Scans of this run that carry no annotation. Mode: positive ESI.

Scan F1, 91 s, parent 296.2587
57.0718|3; 59.0509|4; 67.0500|4; 81.0713|5; 88.0759|13; 121.0273|9; 149.0233|67; 184.0171|13; 205.0883|9; 240.0800|20; 279.1534|17; 279.1657|30; 279.2361|16; 296.2614|100

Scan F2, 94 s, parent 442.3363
89.0592|7; 133.0845|8; 147.0823|12; 165.0907|3; 263.1229|12; 291.1372|8; 291.1592|39; 315.1837|13; 316.1893|13; 442.3358|100

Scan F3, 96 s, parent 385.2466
59.0629|100; 243.1161|4; 385.2427|35

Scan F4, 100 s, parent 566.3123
119.0859|100; 133.0649|55; 235.1459|32; 279.1227|26; 279.1436|5; 295.1134|19; 297.1364|17; 325.1285|53; 411.1840|12; 429.1896|40; 496.3502|10; 526.2877|7; 549.2222|17; 549.2812|78

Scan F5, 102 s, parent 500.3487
104.1085|14; 184.0703|16; 185.0792|9; 186.0734|13; 314.2703|9; 374.9727|13; 458.1577|85; 483.2773|7; 500.3536|100

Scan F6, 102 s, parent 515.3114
104.1073|11; 162.9460|4; 184.0750|2; 192.9567|2; 313.2686|5; 431.1908|5; 449.2084|3; 473.1328|2; 473.1758|4; 476.7761|3; 478.2547|9; 478.3247|20; 485.7759|12; 515.3162|100

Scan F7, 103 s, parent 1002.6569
104.1060|2; 459.2348|3; 496.3365|21; 518.3073|3; 518.3233|9; 518.3426|2; 522.3599|14; 523.3585|7; 524.3590|2; 534.2931|22; 535.2985|4; 544.3306|5; 991.6754|5; 1002.6563|100

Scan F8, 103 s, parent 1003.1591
104.1097|4; 184.0760|2; 496.3357|42; 496.3647|3; 497.3408|15; 502.3379|14; 518.3364|24; 519.3102|7; 522.3536|28; 523.3561|11; 534.2949|3; 544.3306|3; 577.4713|7; 1003.1511|100

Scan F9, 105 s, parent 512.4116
133.0831|7; 177.1117|11; 184.0743|31; 185.0753|16; 186.0773|10; 327.1990|8; 441.3711|22; 452.1599|7; 459.3810|16; 477.3881|22; 477.4089|9; 494.3361|8; 495.4026|87; 512.4114|100

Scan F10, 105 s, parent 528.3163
104.1075|16; 161.0197|5; 313.2722|4; 339.2888|13; 345.2989|5; 387.2882|17; 425.2617|8; 469.2888|95; 478.3271|4; 498.7744|4; 510.2966|8; 528.3181|100

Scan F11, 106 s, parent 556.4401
133.0858|5; 177.1130|5; 223.1690|7; 241.1787|6; 259.1957|4; 279.2290|8; 371.2290|9; 391.3577|5; 415.2816|24; 498.3481|15; 503.4042|13; 521.4160|36; 539.4246|52; 556.4389|100

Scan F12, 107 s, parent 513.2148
187.0121|3; 250.9844|16; 451.1895|3; 457.1512|100; 495.3925|7; 496.4017|4; 513.2141|44

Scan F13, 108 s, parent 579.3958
88.1142|5; 89.1170|3; 102.1289|3; 117.0119|5; 279.1141|3; 337.1991|4; 355.2119|9; 373.2275|6; 451.7473|4; 458.2030|5; 476.2082|3; 519.2596|3; 549.1552|13; 579.4016|100

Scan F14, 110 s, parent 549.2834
59.0627|26; 104.1099|2; 119.0865|3; 184.0737|15; 185.0835|3; 236.9969|2; 323.2753|3; 435.1685|8; 485.2741|6; 489.2212|12; 504.3388|7; 519.2457|2; 547.5604|3; 549.2831|100

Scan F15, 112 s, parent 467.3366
59.0617|4; 222.1261|9; 235.1553|9; 236.1552|45; 237.1614|27; 239.1697|9; 319.1937|10; 333.1528|59; 347.2037|87; 404.3532|53; 404.3638|100; 413.3360|12; 450.3759|37

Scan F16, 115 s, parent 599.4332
319.1946|100; 337.2054|23; 599.4354|57

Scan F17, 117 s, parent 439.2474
119.0853|3; 133.0656|4; 135.0803|8; 161.1330|3; 207.1027|6; 263.1281|7; 305.1761|3; 319.1954|100; 337.2059|21; 379.2175|17; 439.2448|49

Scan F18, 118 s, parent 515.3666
104.1075|5; 184.0733|3; 235.1279|7; 237.1490|3; 247.1684|8; 273.1827|2; 327.2893|3; 412.2601|8; 456.2874|28; 457.1491|3; 458.1414|7; 458.1642|6; 459.1583|35; 515.3647|100

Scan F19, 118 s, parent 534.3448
104.1097|3; 105.1095|4; 146.9834|2; 237.1578|3; 250.1511|2; 327.2938|4; 329.2922|3; 457.2904|3; 474.2630|24; 474.2766|12; 475.2704|37; 475.2978|3; 504.3546|2; 534.3466|100

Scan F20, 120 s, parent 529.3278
104.1082|13; 162.9454|3; 184.0720|3; 236.9851|1; 240.0964|2; 297.2734|1; 327.2877|6; 463.2111|1; 470.2650|2; 473.1272|19; 492.2750|4; 492.3462|15; 499.7926|7; 529.3284|100

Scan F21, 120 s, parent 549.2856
59.0630|100; 104.1088|36; 119.0858|31; 120.0904|8; 124.9992|8; 162.9478|9; 184.0743|81; 435.1714|18; 489.2395|12; 490.2365|32; 530.3706|16; 531.2726|23; 531.3690|38; 532.2750|65

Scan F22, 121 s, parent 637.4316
103.0864|1; 184.0733|26; 185.0745|4; 359.2249|5; 577.3892|1; 593.1769|3; 595.3892|1; 619.3858|4; 620.3618|7; 635.4015|1; 637.4230|100

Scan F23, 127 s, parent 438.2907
123.1185|2; 239.1483|10; 256.9612|8; 257.9731|5; 266.2867|37; 284.2957|10; 284.3106|11; 319.1923|22; 320.1955|6; 378.2366|6; 420.2896|7; 421.3506|12; 438.2958|100

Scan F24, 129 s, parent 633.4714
102.1288|100; 103.0880|8; 103.1317|20; 335.2211|5; 453.1826|20; 513.3025|5; 531.2751|13; 533.2864|7; 534.2760|6; 535.3661|3; 573.2775|6; 573.3553|9; 573.4305|3; 615.4565|8

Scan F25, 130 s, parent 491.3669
147.0198|5; 165.0336|4; 211.1369|5; 229.0021|9; 323.0381|6; 377.0910|7; 378.0909|10; 379.0905|9; 379.1051|15; 431.3740|6; 434.1583|4; 435.1643|45; 473.3675|4; 491.3741|100

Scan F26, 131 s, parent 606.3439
59.0593|4; 76.0754|4; 76.0916|6; 118.0830|3; 118.0906|4; 118.1228|8; 184.0706|51; 311.1693|13; 487.2790|51; 546.3555|100; 571.4451|13; 606.3495|93

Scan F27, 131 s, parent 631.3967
100.1143|38; 101.1182|6; 119.0869|28; 133.0662|18; 143.1210|5; 263.1263|12; 315.1539|5; 353.2025|7; 398.1926|10; 531.2507|5; 531.2881|6; 532.2777|100; 596.4131|15; 613.4537|12

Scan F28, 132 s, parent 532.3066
119.0857|100; 120.0896|41; 133.0647|23; 134.0704|7; 263.1301|8; 264.1340|4; 307.1178|7; 308.1224|7; 397.2045|9; 398.2035|11; 411.1805|5; 412.1844|11; 472.3072|10; 473.2663|38

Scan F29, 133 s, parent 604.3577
74.0990|7; 116.1413|3; 263.1224|5; 341.3053|6; 445.7753|5; 487.2849|32; 544.2770|5; 546.3340|19; 546.3530|8; 546.3644|8; 546.3795|4; 569.4116|9; 586.4637|4; 604.3552|100

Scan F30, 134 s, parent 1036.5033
119.0861|5; 397.2062|6; 489.2184|4; 531.2742|100; 548.3037|35; 1036.5157|23

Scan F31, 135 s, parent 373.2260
295.1920|100; 313.2067|29; 355.2064|5; 355.2230|8; 355.2487|4; 356.1222|6

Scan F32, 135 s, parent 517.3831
237.1504|6; 237.1665|12; 295.1970|3; 303.2218|2; 321.2351|7; 361.2255|3; 415.2053|12; 437.1965|10; 455.2148|5; 457.1832|11; 457.2188|3; 457.2906|3; 458.2633|13; 517.3834|100

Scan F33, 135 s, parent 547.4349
59.0638|4; 146.9814|27; 147.9841|4; 341.3042|11; 342.3087|40; 487.2814|17; 488.2840|100

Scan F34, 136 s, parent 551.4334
119.0862|16; 120.0889|8; 133.0642|7; 135.0768|4; 237.1595|7; 238.1745|6; 295.1942|100; 298.1319|5; 313.2052|42; 398.2094|4; 400.2145|5; 414.1948|4; 534.2845|65; 551.4336|38

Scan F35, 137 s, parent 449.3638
59.0616|5; 59.0676|2; 165.0294|5; 395.3366|5; 413.3479|5; 431.3426|8; 449.3612|100

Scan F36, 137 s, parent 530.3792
104.1076|3; 341.3043|11; 347.3134|4; 427.2740|2; 471.3036|40; 528.7143|1; 530.3779|100

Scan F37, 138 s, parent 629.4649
163.1137|34; 219.1738|100; 295.2274|19; 320.1235|54; 372.1054|36; 394.1932|22; 427.1714|16; 469.2109|33; 482.2300|25; 538.2945|35; 552.3572|18; 556.3148|62; 599.2986|28; 629.4709|85

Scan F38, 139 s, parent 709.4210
184.0740|10; 319.1960|12; 393.1453|3; 393.2421|7; 453.1832|16; 453.2742|7; 471.1924|9; 580.8735|4; 637.4198|4; 649.4016|100; 649.4742|41; 650.3864|9; 667.4370|9; 709.4312|33

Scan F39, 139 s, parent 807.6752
184.0718|8; 295.1898|66; 313.1901|7; 313.2149|7; 524.3776|6; 551.4077|6; 551.4337|100; 569.4536|6; 649.3819|3; 679.3789|14; 687.3479|18; 747.4136|4; 747.4503|15; 807.6842|42

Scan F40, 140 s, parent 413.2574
59.0615|4; 133.0655|12; 279.1169|8; 279.1316|5; 292.9962|8; 295.1950|69; 301.1352|8; 312.1710|5; 313.2049|17; 313.2117|5; 331.1723|3; 373.2298|9; 395.2951|12; 413.2629|100

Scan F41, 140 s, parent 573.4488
104.1064|3; 256.9685|8; 411.1591|3; 453.1829|100; 471.1929|63; 513.2056|11; 513.3278|10; 537.4530|4; 555.4274|9; 555.4484|4; 555.4835|4; 573.4460|15

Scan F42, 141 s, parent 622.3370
104.1077|5; 162.9466|2; 184.0737|1; 323.2249|1; 341.2387|1; 447.2200|3; 447.2420|1; 459.2156|4; 477.2286|2; 503.2427|4; 506.2862|11; 524.3892|1; 562.3150|12; 622.3386|100

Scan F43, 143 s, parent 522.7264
104.1083|24; 125.0018|14; 136.9313|8; 166.0647|5; 184.0731|100; 339.2839|8; 406.3860|11; 487.3900|9; 487.4118|3; 504.3394|44

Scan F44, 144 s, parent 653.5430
59.0623|15; 184.0738|5; 370.1951|3; 371.2182|2; 544.3661|3; 575.4052|2; 580.2285|6; 580.2396|5; 593.3607|4; 633.4516|2; 635.4530|2; 636.2845|27; 636.3044|11; 653.5494|100

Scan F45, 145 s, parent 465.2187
105.0719|6; 147.0785|6; 220.1268|46; 223.1469|23; 225.0635|3; 234.1345|6; 235.1484|100; 236.1168|7; 237.1634|16; 251.1466|6; 281.1009|4; 331.1461|93; 405.2182|4; 465.2200|19

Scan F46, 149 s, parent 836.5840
502.7787|10; 524.3747|5; 524.7888|5; 546.3550|5; 554.3305|100; 695.4551|35

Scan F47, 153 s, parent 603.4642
219.1768|6; 321.2108|100; 323.2766|5; 339.2189|32; 603.4658|66

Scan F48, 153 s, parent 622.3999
184.0705|31; 184.0880|4; 371.2444|6; 464.3097|2; 503.2424|5; 506.2841|10; 562.2209|3; 622.4057|100

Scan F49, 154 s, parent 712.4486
74.0980|2; 184.0761|5; 321.2134|3; 322.2095|2; 529.3813|7; 529.4154|3; 605.1505|3; 652.4555|3; 653.3718|11; 653.3991|9; 712.4492|100

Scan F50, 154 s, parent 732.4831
138.1020|1; 184.0726|3; 478.3347|2; 489.3482|14; 549.3763|1; 549.4008|4; 549.4183|5; 613.3511|6; 672.4227|3; 672.4384|1; 673.3817|4; 673.4082|18; 714.4775|5; 732.4802|100

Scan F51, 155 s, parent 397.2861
71.0883|22; 113.1340|5; 119.0866|100; 133.0641|15; 149.0230|96; 150.0273|76; 216.9511|13; 250.0728|21; 256.9703|35; 262.1522|28; 263.1483|21; 337.1874|72; 380.2021|42; 380.2204|68

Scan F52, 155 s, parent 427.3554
55.0595|8; 59.0651|37; 60.0444|4; 129.1257|3; 133.0644|6; 163.1150|21; 165.0912|100; 175.1125|4; 177.0874|15; 191.1074|25; 203.1024|12; 233.1538|8; 391.3550|5; 392.2299|25

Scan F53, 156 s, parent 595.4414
319.1921|6; 405.3691|6; 435.1682|10; 436.1587|11; 475.3093|10; 535.3737|7; 542.4513|7; 559.4645|18; 560.4827|27; 577.4664|10; 577.4888|14; 577.5213|8; 578.4917|7; 595.4346|100

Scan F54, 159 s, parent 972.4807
581.2411|16; 637.3036|100; 654.3307|27; 972.4781|17

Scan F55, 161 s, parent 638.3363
337.0249|9; 338.0277|4; 393.0860|7; 394.0904|5; 470.1241|4; 525.1756|11; 526.1841|28; 581.2422|20; 582.2463|100

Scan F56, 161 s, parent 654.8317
337.0253|10; 393.0876|10; 469.1188|6; 525.1807|27; 581.2423|84; 582.2462|3; 637.3042|100; 638.3135|8

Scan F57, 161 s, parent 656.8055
526.1832|5; 527.1866|10; 581.2417|4; 582.2477|11; 583.2480|42; 637.3051|5; 638.3115|3; 639.3110|100

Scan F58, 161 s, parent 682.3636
337.0233|1; 525.1763|1; 525.1947|1; 581.2415|19; 637.3076|21; 651.8106|1; 682.3605|100

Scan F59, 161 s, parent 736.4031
83.0891|2; 100.1136|14; 637.2975|3; 694.2628|2; 736.4097|100

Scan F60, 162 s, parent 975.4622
581.2477|18; 582.2515|7; 637.3087|100; 638.3130|51; 639.3124|13; 640.3261|3; 654.3336|18; 655.3353|11; 659.2854|86; 660.2944|28; 966.9512|5; 975.4577|76

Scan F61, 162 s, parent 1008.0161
88.1148|3; 525.1957|5; 581.2385|17; 582.2510|4; 637.3051|100; 638.3102|47; 654.3406|20; 655.3298|10; 659.2765|6; 677.4920|5; 724.4076|62; 725.4125|32; 1008.0301|14

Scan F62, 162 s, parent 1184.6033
397.2023|6; 411.1809|4; 531.2746|100; 548.2991|12; 637.3072|6; 1184.5964|46

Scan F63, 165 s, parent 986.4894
581.2394|14; 637.3032|100; 638.3048|44; 639.3099|43; 654.3314|24; 655.3327|23; 656.3381|22; 659.2829|5; 675.2566|4; 682.3591|68; 821.4078|4; 986.4963|29

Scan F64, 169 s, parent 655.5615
526.1826|7; 581.2413|5; 582.2456|36; 638.3085|100; 655.5619|6

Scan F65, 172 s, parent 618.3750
88.0784|3; 88.1134|53; 119.0846|3; 184.0753|2; 219.1772|3; 337.2307|7; 382.1779|6; 397.2112|2; 531.2735|10; 572.3530|2; 582.4117|3; 582.4343|7; 583.4813|2; 618.3681|100

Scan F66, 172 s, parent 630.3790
100.1126|15; 119.0846|12; 133.0613|6; 263.1165|2; 263.1328|9; 307.1246|2; 397.1944|9; 411.1728|10; 531.2712|59; 531.2894|13; 619.4923|10; 630.3749|100

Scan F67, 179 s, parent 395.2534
105.0696|5; 133.0825|3; 149.0284|11; 209.0770|4; 274.9316|5; 321.2110|54; 335.1625|15; 335.2253|100; 339.2301|12; 353.2126|7; 353.2359|21; 395.2548|80

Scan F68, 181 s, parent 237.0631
54.9874|7; 98.9746|100; 116.9675|23; 116.9845|18; 158.9982|80; 159.0314|32; 177.0086|6; 195.0344|28

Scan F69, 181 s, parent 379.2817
123.1184|1; 149.0252|9; 172.9426|2; 214.9538|41; 232.0668|2; 232.9613|10; 256.9629|7; 258.9553|2; 274.9703|3; 275.0182|4; 276.9561|2; 319.0101|8; 362.2039|4; 379.2774|100

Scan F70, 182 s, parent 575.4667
147.1186|4; 213.1595|6; 215.1371|9; 271.2048|6; 321.0335|19; 335.1774|26; 377.0947|18; 403.3547|8; 433.1505|100; 515.2840|4; 519.1147|5; 519.2305|5; 557.4503|6; 575.4651|75

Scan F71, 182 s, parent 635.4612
355.2171|15; 532.2569|2; 532.3057|5; 635.4592|100

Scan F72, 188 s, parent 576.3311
59.0627|5; 119.0856|31; 133.0637|7; 235.1427|5; 263.1281|18; 397.1991|15; 499.1868|4; 531.2719|100; 559.3115|12; 576.3326|37

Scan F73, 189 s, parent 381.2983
200.9707|5; 321.1932|7; 323.2259|10; 335.2257|9; 341.2370|9; 381.2974|100

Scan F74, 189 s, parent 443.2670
309.2108|16; 323.2256|100; 327.2165|17; 341.2381|51; 383.2441|34; 383.2812|12; 401.2419|11; 443.2668|20

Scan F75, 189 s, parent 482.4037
89.0597|15; 177.1110|16; 283.1768|91; 323.2195|17; 323.2377|13; 324.2257|26; 381.1992|19; 402.2320|15; 419.3892|20; 422.1656|20; 422.2344|15; 447.3878|15; 465.3733|36; 482.4018|100

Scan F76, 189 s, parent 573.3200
119.0832|9; 119.0924|3; 121.1065|5; 133.1002|14; 161.1331|49; 175.1107|5; 181.1589|2; 397.1968|5; 411.1885|11; 472.1507|24; 556.3136|3; 573.3216|100

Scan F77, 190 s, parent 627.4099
219.1736|100; 434.4011|6; 567.3965|3; 609.4059|11; 610.4130|21; 627.4005|21

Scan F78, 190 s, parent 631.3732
59.0605|1; 517.9840|4; 613.3160|16; 631.3735|100

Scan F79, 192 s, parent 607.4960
323.2268|100; 341.2358|60; 359.2487|10; 431.3972|6; 487.2079|10; 547.2809|6; 607.4946|90

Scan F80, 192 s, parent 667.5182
309.2101|22; 323.2264|29; 327.2211|10; 341.2351|13; 359.2491|1; 383.2455|6; 401.2518|1; 607.4086|1; 607.4952|23; 625.5090|3; 649.5268|1; 665.4232|1; 667.5129|100

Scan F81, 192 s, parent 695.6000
351.3073|100; 635.4570|11; 695.5995|21

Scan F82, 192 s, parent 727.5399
309.2118|14; 323.2258|11; 327.2205|7; 341.2372|7; 383.2480|9; 443.2665|28; 607.4938|16; 667.5168|100; 685.5302|5; 727.5374|7

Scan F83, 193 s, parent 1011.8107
309.2113|3; 667.5166|90; 685.5279|4; 727.5377|14; 951.7898|4; 1011.8085|100

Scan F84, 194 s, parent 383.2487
323.2255|100; 341.2368|38; 359.2448|5; 383.2542|31

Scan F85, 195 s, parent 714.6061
327.2889|15; 367.2862|26; 368.2838|36; 369.2889|43; 427.3235|72; 579.5432|15; 599.2450|14; 654.5500|22; 655.3165|64; 679.5693|100; 697.3580|73; 697.4066|14; 697.5659|14; 714.6014|71

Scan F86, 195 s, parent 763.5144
309.2101|14; 327.2192|8; 353.2416|2; 383.2448|10; 401.2538|9; 419.2224|7; 437.2446|2; 475.3017|2; 635.4941|15; 653.5026|21; 667.5159|2; 671.4936|2; 727.5378|27; 763.5148|100

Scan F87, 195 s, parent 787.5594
309.2110|18; 327.2206|10; 383.2472|10; 401.2575|6; 443.2687|100; 461.2758|3; 635.4954|9; 653.5037|11; 667.5184|21; 727.5395|39; 787.5563|76

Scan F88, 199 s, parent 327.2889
57.0773|4; 146.9195|7; 152.0599|12; 153.0693|12; 168.0602|8; 174.9856|3; 215.0264|9; 229.1052|2; 233.0381|14; 251.0457|12; 271.2642|7; 291.0437|3; 309.2155|12; 327.2870|100

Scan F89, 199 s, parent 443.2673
172.9417|7; 218.9093|8; 309.2132|34; 322.2261|3; 323.2263|100; 327.2210|34; 341.2347|65; 383.2300|7; 383.2461|28; 443.2697|37

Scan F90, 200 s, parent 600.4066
204.1393|4; 219.1712|34; 220.1762|100; 221.1821|46; 222.1841|13; 511.4825|7; 558.1744|14; 582.4025|14; 600.4023|94

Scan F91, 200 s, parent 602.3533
166.0281|2; 219.1740|6; 482.2305|23; 602.3555|100

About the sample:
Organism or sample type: Homo sapiens
Material: plasma
Clinical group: metabolic syndrome
Time: visit 1
Project: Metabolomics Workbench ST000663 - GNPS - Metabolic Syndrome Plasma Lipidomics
